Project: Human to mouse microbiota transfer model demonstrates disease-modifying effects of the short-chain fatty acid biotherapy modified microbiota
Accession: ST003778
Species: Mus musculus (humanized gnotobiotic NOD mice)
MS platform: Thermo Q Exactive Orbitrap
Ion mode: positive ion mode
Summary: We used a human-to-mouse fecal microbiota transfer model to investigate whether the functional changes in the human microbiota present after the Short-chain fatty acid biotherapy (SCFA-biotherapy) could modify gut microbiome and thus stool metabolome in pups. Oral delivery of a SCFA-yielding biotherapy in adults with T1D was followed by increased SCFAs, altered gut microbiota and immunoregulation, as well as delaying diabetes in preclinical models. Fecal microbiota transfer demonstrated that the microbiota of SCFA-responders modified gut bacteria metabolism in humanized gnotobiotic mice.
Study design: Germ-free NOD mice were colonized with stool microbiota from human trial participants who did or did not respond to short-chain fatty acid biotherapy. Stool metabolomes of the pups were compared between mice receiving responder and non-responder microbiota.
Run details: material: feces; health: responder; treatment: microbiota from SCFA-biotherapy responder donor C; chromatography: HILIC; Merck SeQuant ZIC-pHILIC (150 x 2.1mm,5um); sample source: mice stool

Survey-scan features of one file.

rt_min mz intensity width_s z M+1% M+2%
21.00 216.135 9.2e5 14 - - -
21.01 382.198 3.0e6 21 1 20 -
21.01 303.169 1.4e6 14 - - -
21.03 224.140 3.2e6 13 1 15 -
21.03 343.187 3.1e6 24 - - -
21.03 297.145 1.5e6 22 - - -
21.04 134.118 2.1e6 18 - - -
21.04 373.197 1.2e6 14 - - -
21.04 353.185 9.9e5 15 - - -
21.09 429.247 2.4e6 19 1 26 -
21.11 209.129 3.7e6 21 - - -
21.11 309.167 2.8e6 21 - - -
21.11 325.188 1.2e6 18 - - -
21.12 166.108 2.0e6 22 - - -
21.14 398.192 1.7e6 31 - - -
21.14 89.071 1.2e6 25 - - -
21.15 239.120 1.1e6 21 - - -
21.19 266.161 4.1e6 17 1 14 -
21.19 340.188 3.2e6 15 1 19 -
21.19 317.098 1.8e6 17 1 26 -
21.19 324.156 1.3e6 15 - - -
21.19 284.160 1.1e6 26 - - -
21.20 269.150 5.1e6 19 1 11 -
21.20 374.193 3.1e6 14 1 24 -
21.20 386.192 1.5e6 18 - - -
21.20 383.194 1.4e6 19 - - -
21.20 92.071 1.1e6 23 - - -
21.22 244.166 9.0e5 21 - - -
21.25 123.041 3.6e6 410 - - -
21.25 425.192 1.6e6 25 - - -
21.25 338.171 1.2e6 22 - - -
21.26 368.182 1.9e6 17 - - -
21.26 417.186 1.7e6 20 - - -
21.26 230.150 1.4e6 18 - - -
21.26 274.140 1.0e6 48 - - -
21.28 136.097 4.2e6 22 1 11 -
21.30 347.195 2.7e6 22 1 20 -
21.30 330.166 1.6e6 13 - - -
21.30 465.209 1.4e6 24 - - -
21.30 275.151 1.2e6 22 - - -
21.30 296.161 1.1e6 16 - - -
21.31 404.203 1.4e6 11 - - -
21.31 188.140 1.1e6 21 - - -
21.34 97.991 4.5e6 15 - - -
21.34 437.225 1.3e6 18 1 21 -
21.34 163.108 9.6e5 15 - - -
21.38 285.145 2.5e6 70 - - -
21.38 359.181 2.2e6 24 - - -
21.38 279.156 1.9e6 22 - - -
21.38 156.150 1.3e6 107 - - -
21.38 442.199 9.9e5 12 1 22 -
21.39 416.156 1.1e6 19 - - -
21.39 202.145 9.5e5 21 - - -
21.41 331.150 1.6e6 19 1 18 -
21.41 341.134 9.4e5 14 - - -
21.42 214.155 1.1e6 15 - - -
21.42 115.087 9.8e5 13 - - -
21.44 116.071 3.4e6 15 1 7 -
21.44 327.203 2.5e6 18 1 17 -
21.44 195.114 2.4e6 29 1 15 -
21.44 259.141 1.9e6 16 - - -
21.44 237.124 9.9e5 27 - - -
21.45 377.119 9.1e5 13 1 32 -
21.45 228.146 9.0e5 13 - - -
21.49 141.114 1.6e6 85 - - -
21.49 132.102 1.0e6 25 - - -
21.50 236.176 2.9e6 33 - - -
21.50 389.192 1.9e6 17 - - -
21.50 146.166 1.6e6 87 - - -
21.50 287.245 1.5e6 80 - - -
21.50 454.204 1.3e6 33 1 34 -
21.52 229.166 3.9e6 17 - - -
21.52 177.124 9.6e5 16 - - -
21.55 182.103 3.6e6 46 - - -
21.56 97.991 4.4e6 5 - - -
21.58 399.188 2.8e6 17 1 17 -
21.58 186.124 2.5e6 18 - - -
21.60 407.129 4.7e6 15 1 21 -
21.60 329.152 2.0e6 15 - - -
21.60 238.136 1.6e6 14 - - -
21.60 406.133 1.4e6 12 - - -
21.60 375.175 1.2e6 38 - - -
21.60 393.188 1.1e6 18 - - -
21.60 311.141 9.8e5 14 - - -
21.60 259.177 9.4e5 17 - - -
21.64 360.165 3.1e6 29 1 23 -
21.64 252.135 3.0e6 13 - - -
21.64 164.129 2.1e6 20 - - -
21.66 167.118 3.3e6 19 1 11 -
21.66 343.198 2.6e6 17 - - -
21.67 363.176 3.0e6 30 - - -
21.67 274.140 2.6e6 24 - - -
21.67 197.129 2.6e6 30 - - -
21.67 423.198 1.5e6 14 - - -
21.67 273.157 1.5e6 15 - - -
21.69 139.018 3.6e6 525 - - -
21.69 276.156 2.3e6 50 - - -
21.69 211.145 1.5e6 16 1 16 -
21.72 481.204 2.0e6 17 1 24 -
21.72 254.150 1.4e6 14 - - -
21.74 97.991 4.5e6 35 - - -
21.74 144.102 1.1e6 14 - - -
21.74 243.146 9.9e5 23 - - -
21.75 181.134 4.4e6 18 - - -
21.75 162.077 3.5e6 31 - - -
21.75 354.182 2.4e6 58 - - -
21.77 259.129 4.1e6 20 1 15 -
21.77 175.145 1.0e6 19 - - -
21.79 117.102 1.5e6 19 - - -
21.82 376.172 2.3e6 17 1 18 -
21.87 216.135 2.3e6 21 1 10 -
21.91 289.139 3.7e6 19 1 15 -
21.93 349.161 3.3e6 19 1 17 -
21.93 234.134 2.5e6 40 - - -
21.95 189.135 2.3e6 18 1 7 -
21.99 219.134 2.3e6 29 - - -
21.99 135.092 1.3e6 50 - - -
22.04 423.124 1.2e6 17 1 20 -
22.04 303.082 9.6e5 17 - - -
22.06 215.151 1.2e6 23 - - -
22.12 439.193 1.5e6 14 1 25 -
22.12 229.130 8.7e5 23 2 26 -
22.17 337.172 3.0e6 15 1 16 -
22.17 275.172 2.2e6 16 - - -
22.18 191.103 1.3e6 15 1 11 -
22.20 97.991 4.6e6 29 - - -
22.20 169.095 2.7e6 16 1 7 -
22.20 129.103 1.5e6 19 1 13 -
22.20 226.087 9.3e5 14 - - -
22.23 155.127 2.4e6 13 - - -
22.25 319.164 2.3e6 13 1 14 -
22.25 358.201 1.8e6 15 - - -
22.25 131.090 1.3e6 15 - - -
22.26 304.151 1.1e6 62 - - -
22.37 241.119 1.2e6 27 - - -
22.53 378.176 2.5e6 43 - - -
22.68 97.991 3.9e6 6 - - -
22.95 165.103 9.3e5 43 - - -
23.02 235.108 1.2e6 62 1 17 -
23.10 90.092 9.7e5 24 - - -
23.19 250.129 1.7e6 41 1 13 3
23.21 204.135 1.1e6 71 - - -
23.40 175.094 1.1e6 16 - - -
23.42 175.104 1.2e6 16 - - -
23.45 146.129 1.3e6 32 1 8 -
23.47 176.116 1.7e6 23 - - -
23.47 386.207 1.1e6 18 1 23 -
23.48 174.124 1.3e6 43 - - -
23.48 219.109 9.0e5 21 - - -
23.56 175.135 9.5e5 24 - - -
23.59 97.992 4.6e6 216 - - -
23.69 232.130 2.1e6 64 - - -
23.96 115.087 3.7e6 30 - - -
24.11 258.157 1.6e6 47 1 11 -
24.16 218.114 2.5e6 57 1 10 -
24.16 215.094 8.9e5 93 - - -
24.67 202.119 1.4e6 76 - - -
25.41 244.141 2.4e6 76 - - -
26.36 172.109 1.3e6 86 - - -
26.36 212.087 1.2e6 6 - - -
26.38 97.992 4.4e6 7 - - -
26.50 97.992 4.4e6 39 - - -
26.95 250.052 1.0e6 55 - - -
27.03 214.130 1.9e6 41 1 10 -
27.06 234.078 4.4e6 108 - - -
27.08 317.173 3.4e6 8 1 20 2
27.09 277.180 1.4e6 9 1 20 -
27.09 104.071 1.3e6 16 1 6 -
27.09 140.998 9.0e5 128 - - -
27.11 294.207 1.6e6 11 1 16 -
27.11 221.118 1.5e6 10 1 14 -
27.11 312.218 1.3e6 11 1 22 -
27.11 203.107 1.1e6 10 1 15 -
27.13 165.055 3.2e6 9 1 8 -
27.13 161.097 2.4e6 11 1 13 -
27.13 183.066 2.3e6 10 1 10 -
27.13 296.223 1.3e6 9 1 21 -
27.14 196.955 1.6e6 8 - - -
27.16 102.092 2.5e6 12 1 6 -
27.16 274.932 1.2e6 7 - - -
27.17 171.113 2.9e6 131 1 10 -
27.20 313.984 9.0e5 7 - - -
27.22 103.087 1.1e6 12 - - -
27.28 194.118 2.2e6 42 - - -
27.31 349.265 1.4e6 22 2 51 -
27.31 194.085 9.3e5 23 - - -
27.37 100.076 1.1e6 41 - - -
27.39 164.079 1.0e6 21 - - -
27.39 254.175 1.0e6 19 - - -
27.40 279.159 3.6e6 23 1 18 -
27.42 498.343 1.4e6 23 - - -
27.43 223.097 3.8e6 21 1 18 -
27.43 207.160 1.5e6 23 - - -
27.43 275.176 1.3e6 23 - - -
27.43 329.006 9.2e5 20 - - -
27.45 228.196 4.3e6 25 - - -
27.45 240.132 1.8e6 17 - - -
27.45 304.249 1.3e6 17 - - -
27.45 401.248 1.3e6 12 - - -
27.45 155.118 1.3e6 28 - - -
